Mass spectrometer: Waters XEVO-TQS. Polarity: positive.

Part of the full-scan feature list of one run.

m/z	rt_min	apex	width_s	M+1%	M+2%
656.225	6.30	1.3e8	12	-	-
656.609	6.30	1.3e8	6	-	-
656.673	6.30	1.3e8	6	-	-
655.585	6.30	1.3e8	6	-	-
656.545	6.30	1.3e8	10	-	-
656.737	6.30	1.3e8	6	-	-
655.649	6.30	1.3e8	10	-	-
655.777	6.30	1.3e8	10	-	-
701.159	6.30	1.3e8	8	-	-
701.223	6.30	1.3e8	8	-	-
656.801	6.30	1.3e8	6	-	-
657.057	6.30	1.3e8	6	-	-
656.993	6.30	1.3e8	6	-	-
657.121	6.30	1.3e8	6	-	-
701.287	6.30	1.3e8	8	-	-
655.521	6.30	1.2e8	6	-	-
701.351	6.30	1.2e8	8	-	-
699.495	6.30	9.1e7	8	-	-
535.441	6.34	1.3e8	12	-	-
535.377	6.34	1.3e8	6	-	-
535.313	6.34	1.3e8	8	-	-
535.249	6.34	1.3e8	8	-	-
535.185	6.34	1.3e8	10	-	-
535.121	6.34	1.3e8	8	-	-
535.057	6.34	1.3e8	8	-	-
469.001	6.34	1.3e8	12	-	-
468.937	6.34	1.3e8	8	-	-
468.873	6.34	1.3e8	8	-	-
468.809	6.34	1.3e8	8	-	-
468.745	6.34	1.3e8	8	-	-
468.681	6.34	1.3e8	8	-	-
468.617	6.34	1.3e8	8	-	-
446.790	6.34	1.3e8	8	-	-
469.449	6.34	1.3e8	14	-	-
469.513	6.34	1.3e8	8	-	-
491.596	6.34	1.3e8	8	-	-
491.532	6.34	1.3e8	8	-	-
491.468	6.34	1.3e8	8	-	-
491.404	6.34	1.3e8	8	-	-
491.340	6.34	1.3e8	12	-	-
